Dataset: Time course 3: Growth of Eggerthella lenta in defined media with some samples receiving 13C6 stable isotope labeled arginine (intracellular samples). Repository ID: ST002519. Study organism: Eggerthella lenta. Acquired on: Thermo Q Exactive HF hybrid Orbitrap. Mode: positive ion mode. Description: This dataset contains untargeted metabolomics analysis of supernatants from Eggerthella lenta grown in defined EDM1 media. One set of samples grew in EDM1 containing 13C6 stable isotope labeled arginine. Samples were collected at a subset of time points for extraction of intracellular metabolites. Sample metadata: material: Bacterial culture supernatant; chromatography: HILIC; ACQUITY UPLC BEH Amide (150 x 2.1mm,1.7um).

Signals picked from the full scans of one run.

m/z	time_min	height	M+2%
214.048	2.73	6.9e4	-
133.097	2.73	6.1e4	-
260.151	2.73	4.8e4	-
119.975	2.73	4.2e4	-
214.033	2.74	3.1e5	-
208.047	2.75	1.2e5	-
141.969	2.75	9.5e4	-
196.187	2.75	7.9e4	-
214.029	2.76	2.0e5	-
214.116	2.76	1.8e5	-
158.035	2.76	5.5e4	-
183.029	2.76	5.3e4	-
214.074	2.78	4.9e5	-
196.156	2.78	1.1e5	-
198.196	2.78	9.6e4	-
74.099	2.78	6.2e4	-
146.097	2.78	5.1e4	-
146.987	2.78	4.8e4	-
168.138	2.78	4.6e4	-
144.138	2.78	4.5e4	-
536.727	2.78	4.1e4	-
131.086	2.79	1.4e5	-
228.232	2.79	5.3e4	-
196.218	2.79	4.5e4	-
214.121	2.80	1.1e5	-
141.928	2.80	8.3e4	-
182.941	2.80	8.0e4	-
196.120	2.80	7.4e4	-
99.014	2.80	7.3e4	-
404.816	2.80	5.9e4	-
176.074	2.81	2.2e5	-
198.196	2.81	8.6e4	-
98.014	2.81	4.7e4	-
146.118	2.82	1.8e5	-
197.168	2.82	1.2e5	-
219.048	2.82	6.2e4	-
135.102	2.82	5.5e4	-
101.071	2.82	4.6e4	-
114.935	2.82	4.3e4	-
210.185	2.82	4.2e4	-
194.118	2.84	5.2e4	-
77.039	2.85	6.2e5	-
105.954	2.85	4.8e5	-
60.045	2.85	4.6e5	-
214.109	2.85	3.0e5	-
196.159	2.85	2.4e5	-
183.985	2.85	1.3e5	-
115.964	2.85	1.3e5	-
214.977	2.85	8.4e4	-
213.208	2.85	8.4e4	-
144.975	2.85	7.7e4	-
119.082	2.85	6.4e4	-
184.540	2.85	5.4e4	-
159.027	2.85	5.0e4	-
332.887	2.85	4.4e4	-
438.379	2.85	4.3e4	-
288.196	2.85	4.2e4	-
214.126	2.85	8.9e4	-
182.970	2.85	7.8e4	-
195.186	2.85	6.1e4	-
220.170	2.85	6.0e4	-
227.220	2.85	5.1e4	-
72.937	2.86	7.0e5	-
206.067	2.86	5.6e4	-
214.129	2.87	5.5e4	-
106.050	2.87	5.0e4	-
88.022	2.87	4.3e4	-
390.798	2.87	4.1e4	-
99.969	2.88	6.1e4	-
218.212	2.89	1.3e5	-
141.990	2.89	7.1e4	-
213.975	2.89	4.9e4	-
214.147	2.90	2.9e5	-
96.961	2.90	1.3e5	-
182.978	2.92	1.3e5	-
144.976	2.92	8.3e4	-
140.107	2.92	4.1e4	-
141.953	2.93	2.0e5	-
230.248	2.93	5.1e4	-
268.140	2.93	4.7e4	-
258.886	2.93	4.2e4	-
181.170	2.93	4.1e4	-
215.151	2.93	4.1e4	-
99.014	2.94	6.6e4	-
320.884	2.95	4.9e4	-
304.902	2.95	4.5e4	-
196.180	2.96	2.1e5	-
142.004	2.96	1.6e5	-
215.105	2.96	1.0e5	-
184.540	2.96	4.7e4	-
183.150	2.96	4.7e4	-
196.219	2.98	6.7e4	-
72.937	2.99	6.7e5	-
214.032	2.99	2.9e5	-
214.060	2.99	7.7e4	-
182.972	2.99	7.6e4	-
99.013	2.99	5.8e4	-
146.987	2.99	4.3e4	-
143.154	2.99	4.2e4	-
182.976	3.00	1.8e5	-
